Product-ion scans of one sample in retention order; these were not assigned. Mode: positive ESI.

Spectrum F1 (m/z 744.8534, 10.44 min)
strong (>30%): 200.9510 226.9515
medium (5-30%): 158.9634 216.9289 265.9564 270.9804 271.9725 336.9312 404.9167
weak (<5%): 394.8793

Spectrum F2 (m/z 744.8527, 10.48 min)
strong (>30%): 200.9535
medium (5-30%): 135.0007 158.9643 226.9559 270.9754 336.9292
weak (<5%): 200.8887 268.9278 404.8669 404.9044

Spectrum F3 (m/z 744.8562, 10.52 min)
strong (>30%): 200.9546
medium (5-30%): 135.0107 158.9674 202.9571 216.9312 226.9434 268.9392 270.9806 336.9286 404.9061

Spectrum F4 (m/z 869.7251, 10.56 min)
strong (>30%): 226.9537 869.7147
medium (5-30%): 158.9644 200.9483 319.2298 321.2447 362.9264 430.9141 613.4767 615.4903

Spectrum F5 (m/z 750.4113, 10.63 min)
strong (>30%): 226.9502 709.3810 711.3796
medium (5-30%): 158.9625 200.9503 216.9235 270.9753 709.2687 710.3787 712.3881

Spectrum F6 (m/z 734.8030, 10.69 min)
strong (>30%): 226.9497
medium (5-30%): 134.9989 158.9684 270.9720 294.9394 362.9303 430.8853 430.9222
weak (<5%): 200.9539 326.8811

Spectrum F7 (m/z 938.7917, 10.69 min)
strong (>30%): 226.9525 362.9252
medium (5-30%): 158.9642 227.9489 294.9341 404.9099 430.9003 498.8971 800.6866 870.7224

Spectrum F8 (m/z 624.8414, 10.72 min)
strong (>30%): 216.9261 226.9514 622.0342
medium (5-30%): 158.9619 200.9535 294.9409 475.9877 539.9681 540.0084 623.0370

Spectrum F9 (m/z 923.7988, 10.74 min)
strong (>30%): 226.9523
medium (5-30%): 158.9622 200.9566 228.9553 243.9441 294.9344 362.9137 430.9152 447.9138 498.9138

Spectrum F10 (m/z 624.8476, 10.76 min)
strong (>30%): 216.9236 226.9498 622.0328 623.0340
medium (5-30%): 158.9688 218.9193 340.3510 393.9610 540.0058 621.9365

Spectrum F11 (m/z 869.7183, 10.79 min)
strong (>30%): 226.9477 869.7216
medium (5-30%): 158.9619 200.9555 294.9421 319.2288 362.9308 430.9066 587.4662 613.4851

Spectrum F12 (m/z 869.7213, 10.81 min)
strong (>30%): 226.9522 869.7160
medium (5-30%): 158.9671 200.9555 319.2234 336.9180 362.9238 430.9197 613.4704 615.5014

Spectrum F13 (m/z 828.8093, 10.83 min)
strong (>30%): 216.9249 226.9523
medium (5-30%): 226.9158 284.9059 352.8889 354.8918 362.9276 420.8899 430.8977 825.6839

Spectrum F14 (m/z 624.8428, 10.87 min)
strong (>30%): 226.9485 622.0315
medium (5-30%): 158.9630 200.9533 216.9235 270.9760 477.9858 539.9937 621.9182 623.0341

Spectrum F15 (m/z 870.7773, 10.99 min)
strong (>30%): 226.9517
medium (5-30%): 158.9629 227.9561 256.9649 294.9422 319.2287 362.9233 404.9150 430.9133 613.4843

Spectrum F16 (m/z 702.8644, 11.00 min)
strong (>30%): 226.9510
medium (5-30%): 158.9651 335.1832 362.9257
weak (<5%): 227.9510 294.9419 430.9164

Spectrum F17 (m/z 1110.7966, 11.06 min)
strong (>30%): 226.9520 362.9261 430.9133 498.9024
medium (5-30%): 158.9619 294.9401 431.9204 566.8862 634.8774 702.8462

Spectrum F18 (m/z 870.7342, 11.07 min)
strong (>30%): 158.9639 226.9493 362.9304
medium (5-30%): 216.9185 270.9678 294.9436 319.2195 430.9165 613.4751 870.7374

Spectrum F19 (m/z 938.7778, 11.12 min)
strong (>30%): 226.9504 362.9298
medium (5-30%): 135.0090 158.9496 336.9322 430.8560 430.9160 431.8755 463.1983 872.7047

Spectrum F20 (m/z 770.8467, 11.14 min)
strong (>30%): 226.9507
medium (5-30%): 158.9645 294.9390 362.9233 430.9109
weak (<5%): 227.9557 362.8727

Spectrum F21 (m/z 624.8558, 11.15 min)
strong (>30%): 622.0153
medium (5-30%): 135.0020 158.9582 200.9487 216.9188 226.9520 540.0048 623.0085 623.0381 623.3427

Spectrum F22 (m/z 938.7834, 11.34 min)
strong (>30%): 226.9483
medium (5-30%): 158.9586 227.9565 294.9366 362.9162 404.9172 430.9185 431.8989 498.8992 566.8907

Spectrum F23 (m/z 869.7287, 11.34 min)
strong (>30%): 226.9493 869.7163
medium (5-30%): 158.9499 200.9535 243.9444 319.2301 362.9341 430.8014 431.9195 615.4814

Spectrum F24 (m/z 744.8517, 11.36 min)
strong (>30%): 200.9534 226.9509 270.9791
medium (5-30%): 135.0038 158.9681 269.9902 336.9209 404.9183 406.9411 472.9128

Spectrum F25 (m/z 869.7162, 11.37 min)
strong (>30%): 226.9499
medium (5-30%): 158.9471 158.9674 294.9425 362.8755 362.9330 430.9094 869.7101
weak (<5%): 255.9560 430.8459

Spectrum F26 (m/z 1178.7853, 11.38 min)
strong (>30%): 226.9520 362.9264 430.9160
medium (5-30%): 158.9669 294.9359 498.9057 566.8884 634.8605 702.8679 838.8497

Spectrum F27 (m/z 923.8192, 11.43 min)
strong (>30%): 226.9534
medium (5-30%): 158.9653 200.9533 243.9275 311.9265 312.0447 345.2249 362.9372 430.8792 447.9112

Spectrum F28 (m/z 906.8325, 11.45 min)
strong (>30%): 226.9527 362.9234 430.9148
medium (5-30%): 158.9650 294.9371 498.9070
weak (<5%): 227.9513 363.9298 566.8978 634.8831

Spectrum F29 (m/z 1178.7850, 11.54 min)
strong (>30%): 226.9507 362.9233 430.9109 498.8862 566.8909
medium (5-30%): 158.9624 227.9572 634.8492 702.8035 702.8610

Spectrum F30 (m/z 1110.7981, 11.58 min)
strong (>30%): 226.9501 362.9236 430.9127 498.9034 566.8949
medium (5-30%): 498.8647 634.8702 702.8781 838.8038 838.8486

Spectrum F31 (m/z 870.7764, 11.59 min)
strong (>30%): 226.9519
medium (5-30%): 158.9675 227.9565 270.9874 294.9410 319.2156 362.9315 430.9019 498.9122 634.8813

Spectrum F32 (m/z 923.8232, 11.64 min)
strong (>30%): 226.9516
medium (5-30%): 158.9675 243.9379 270.9786 294.9414 312.0374 362.9226 430.9138 447.8937 498.8794

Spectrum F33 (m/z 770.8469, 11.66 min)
strong (>30%): 226.9507
medium (5-30%): 158.9645 294.9394 362.9205
weak (<5%): 227.9521 228.9509 430.9072 498.8867

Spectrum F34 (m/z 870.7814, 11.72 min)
strong (>30%): 158.9655 226.9515
medium (5-30%): 200.9545 270.9785 294.9333 362.9242 430.9114 465.0123 498.8961 702.8641

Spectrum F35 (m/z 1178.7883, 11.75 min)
strong (>30%): 226.9511 362.9240 430.9143 498.8985 566.8807 634.8547 702.8782
medium (5-30%): 294.9465 770.8568 838.8199

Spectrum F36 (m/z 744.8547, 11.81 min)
strong (>30%): 200.9534 226.9514 270.9759
medium (5-30%): 135.0036 158.9411 158.9694 268.9352 269.9916 294.9347 336.9134

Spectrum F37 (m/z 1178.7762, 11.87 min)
strong (>30%): 226.9530 362.9272 430.9106 498.9028 566.8945
medium (5-30%): 294.9451 431.9294 634.8664 702.8720 770.8358

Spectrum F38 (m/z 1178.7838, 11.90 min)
strong (>30%): 226.9502 362.9227 430.9131 498.8990 566.8880
medium (5-30%): 294.9404 634.8647 635.8876 702.8673 770.8538

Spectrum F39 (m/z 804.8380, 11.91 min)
strong (>30%): 226.9527
medium (5-30%): 158.9666 162.0529 226.9169 270.9442 294.9410 362.9240 430.9080 498.8782 566.8795

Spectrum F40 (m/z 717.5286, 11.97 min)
strong (>30%): 349.1960 717.5372
medium (5-30%): 158.9622 226.9516 350.2008
weak (<5%): 200.9511 243.9374 351.1883 362.9203 369.3535

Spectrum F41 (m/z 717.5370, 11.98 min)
strong (>30%): 349.1966 717.5383
medium (5-30%): 158.9646 226.9509 243.9472 350.1998
weak (<5%): 176.0683 200.9515 226.9229 242.9393

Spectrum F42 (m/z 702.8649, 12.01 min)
strong (>30%): 226.9516
medium (5-30%): 158.9663 294.9406 362.9268
weak (<5%): 227.9558 430.9032

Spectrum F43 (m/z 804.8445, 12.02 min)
strong (>30%): 226.9516 362.9280
medium (5-30%): 158.9655 184.0799 200.9551 256.9797 294.9345 295.9369 363.9244 430.9038

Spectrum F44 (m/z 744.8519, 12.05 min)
strong (>30%): 200.9529 226.9500 270.9762
medium (5-30%): 135.0061 265.9643 271.9801 336.9269 337.9298 404.8864 404.9209

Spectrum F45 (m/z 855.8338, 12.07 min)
strong (>30%): 158.9658 226.9509
medium (5-30%): 135.0040 200.9417 243.9397 362.9199 430.9119 447.9012 498.9029 853.7217

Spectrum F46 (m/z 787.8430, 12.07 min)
strong (>30%): 226.9518 243.9398
medium (5-30%): 135.0072 158.9665 175.0370 176.0677 200.9539 216.9171 311.9283 314.9952

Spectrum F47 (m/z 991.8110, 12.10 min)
strong (>30%): 226.9511
medium (5-30%): 158.9661 243.9329 294.9286 336.9334 362.9082 362.9338 430.8985 447.8920 448.8994

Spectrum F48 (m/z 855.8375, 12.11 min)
strong (>30%): 226.9542
medium (5-30%): 158.9695 200.9564 226.9190 243.9438 294.9412 378.9164 379.9206 430.9066 447.9050

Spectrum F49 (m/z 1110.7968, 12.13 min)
strong (>30%): 226.9523 362.9298 430.9146
medium (5-30%): 158.9695 294.9424 336.9282 498.9023 566.8649 566.8985 634.8826

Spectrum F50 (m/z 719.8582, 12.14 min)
strong (>30%): 226.9494 243.9423
medium (5-30%): 158.9695 200.9558 244.9735 294.9333 311.9140 349.2020 379.9182 717.5358

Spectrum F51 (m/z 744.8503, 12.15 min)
strong (>30%): 200.9536
medium (5-30%): 158.9693 184.0770 216.9268 226.9534 270.9762 336.9229 472.9076
weak (<5%): 200.8797 404.9209

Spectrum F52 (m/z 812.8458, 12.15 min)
strong (>30%): 200.9526 226.9521 336.9224
medium (5-30%): 158.9678 184.0742 226.9059 362.9257 404.8980 404.9211 472.9016

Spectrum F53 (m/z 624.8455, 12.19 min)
strong (>30%): 226.9495 560.2567 622.0323
medium (5-30%): 158.9628 200.9501 216.9203 218.9208 227.9504 540.0090 623.0256

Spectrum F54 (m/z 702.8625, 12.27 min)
strong (>30%): 226.9511
medium (5-30%): 158.9646 362.9236 430.9116
weak (<5%): 227.9546 294.9379

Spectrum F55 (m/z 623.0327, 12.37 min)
strong (>30%): 540.0057 623.0331
medium (5-30%): 289.9434 331.9501 393.9642 415.9775 455.9931 475.9833 477.9911 558.0131

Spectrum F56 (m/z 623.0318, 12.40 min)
strong (>30%): 477.9845 540.0039 623.0303
medium (5-30%): 393.9706 413.9787 415.9737 455.9850 475.9924 541.0029 558.0156

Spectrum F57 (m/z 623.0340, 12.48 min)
strong (>30%): 477.9886 540.0070 623.0314
medium (5-30%): 331.9542 393.9681 413.9785 415.9736 455.9865 475.9895 558.0219

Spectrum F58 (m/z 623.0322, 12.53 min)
strong (>30%): 477.9891 540.0060 623.0305
medium (5-30%): 351.9604 393.9700 413.9743 415.9713 455.9878 475.9949 558.0110

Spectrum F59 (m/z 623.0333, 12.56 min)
strong (>30%): 477.9868 540.0044 623.0335
medium (5-30%): 331.9544 393.9687 413.9779 415.9703 455.9854 475.9941 558.0137

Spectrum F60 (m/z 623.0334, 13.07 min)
strong (>30%): 477.9894 540.0061 558.0176 623.0319
medium (5-30%): 331.9525 393.9669 413.9763 415.9697 455.9880 475.9948

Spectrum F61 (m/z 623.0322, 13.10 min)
strong (>30%): 477.9901 540.0064 558.0155 623.0336
medium (5-30%): 393.9724 413.9777 415.9742 455.9855 475.9936 541.0086

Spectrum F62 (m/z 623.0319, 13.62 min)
strong (>30%): 477.9888 540.0065 623.0323
medium (5-30%): 393.9691 413.9760 415.9736 455.9880 475.9960 541.0115 558.0149

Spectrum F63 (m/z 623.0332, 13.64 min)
strong (>30%): 477.9883 540.0049 558.0187 623.0317
medium (5-30%): 393.9712 413.9766 415.9710 455.9843 475.9920 541.0093

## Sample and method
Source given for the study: animalia
MS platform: maXis
Preparation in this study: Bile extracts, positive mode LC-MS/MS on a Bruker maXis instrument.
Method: positive mode LC-MS/MS, maXis
Material: bile
Data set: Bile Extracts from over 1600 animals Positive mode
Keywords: Bile Acids, Animals, Bile Salts
